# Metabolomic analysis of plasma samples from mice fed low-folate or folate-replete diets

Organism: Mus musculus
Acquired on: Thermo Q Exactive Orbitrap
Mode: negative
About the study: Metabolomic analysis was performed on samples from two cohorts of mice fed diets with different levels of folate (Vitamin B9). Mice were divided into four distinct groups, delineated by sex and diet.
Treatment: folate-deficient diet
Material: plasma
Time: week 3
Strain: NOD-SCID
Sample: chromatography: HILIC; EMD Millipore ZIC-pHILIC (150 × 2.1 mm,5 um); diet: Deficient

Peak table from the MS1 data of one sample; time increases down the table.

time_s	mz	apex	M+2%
95	284.297	1.8e5	-
95	531.443	1.8e5	-
95	287.733	1.4e5	-
95	298.276	1.3e5	-
95	535.474	1.3e5	-
95	136.863	6.9e4	-
96	764.529	3.6e5	-
96	575.471	3.4e5	-
96	421.228	3.0e5	-
96	773.540	2.8e5	-
96	288.239	2.8e5	-
96	499.380	2.7e5	-
96	740.527	2.1e5	-
96	574.455	2.0e5	-
96	864.546	2.0e5	-
96	860.544	1.9e5	-
96	326.271	1.7e5	-
96	498.931	1.4e5	-
96	714.513	1.4e5	-
96	93.845	1.3e5	-
96	789.532	1.3e5	-
96	93.732	1.2e5	-
96	580.370	8.2e4	-
96	93.619	7.6e4	-
96	717.299	5.8e4	-
97	429.375	4.4e5	-
97	840.547	4.4e5	-
97	746.516	4.3e5	-
97	671.469	3.3e5	-
97	763.517	2.9e5	-
97	264.210	2.5e5	-
97	890.560	2.4e5	-
97	790.544	2.1e5	-
97	96.288	2.0e5	-
97	804.557	1.4e5	-
97	516.289	1.2e5	-
97	96.511	8.8e4	-
97	99.402	6.7e4	-
98	763.567	4.9e5	-
98	355.265	4.3e5	-
98	388.156	3.7e5	-
98	287.231	3.2e5	-
98	337.312	3.2e5	-
98	308.297	3.0e5	-
98	774.548	2.9e5	-
98	756.561	2.8e5	-
98	738.512	2.8e5	-
98	503.412	2.7e5	-
98	238.194	2.7e5	-
98	258.191	2.6e5	-
98	93.621	2.4e5	-
98	742.543	2.2e5	-
98	94.069	2.2e5	-
98	721.485	2.2e5	-
98	477.396	2.1e5	-
98	792.546	1.9e5	-
98	263.202	1.8e5	-
98	476.384	1.5e5	-
98	273.215	1.4e5	-
98	286.725	1.4e5	-
98	432.222	1.4e5	-
98	260.207	1.2e5	-
98	96.399	1.2e5	-
99	90.954	4.4e5	-
99	766.545	4.4e5	-
99	339.201	4.3e5	-
99	250.195	4.0e5	-
99	573.455	3.0e5	-
99	297.281	2.4e5	-
99	329.192	2.3e5	-
99	116.935	2.0e5	-
99	788.527	2.0e5	-
99	784.591	2.0e5	-
99	722.518	2.0e5	-
99	293.249	1.9e5	-
99	357.281	1.9e5	-
99	288.123	1.6e5	-
99	93.844	1.6e5	-
99	93.732	1.4e5	-
101	697.485	4.9e5	-
101	449.365	4.6e5	-
101	236.179	3.5e5	-
101	699.500	3.4e5	-
101	571.168	2.2e5	-
101	333.280	2.1e5	-
101	761.551	2.0e5	-
101	780.560	1.9e5	-
101	91.178	1.8e5	-
101	217.171	1.7e5	-
101	313.079	1.5e5	-
101	719.470	1.4e5	-
101	71.013	1.3e5	-
101	386.238	1.2e5	-
101	94.180	1.1e5	-
101	280.113	1.1e5	-
102	443.318	4.4e5	-
102	265.218	3.9e5	-
102	224.179	3.9e5	-
102	329.271	3.1e5	-
102	70.314	2.9e5	-
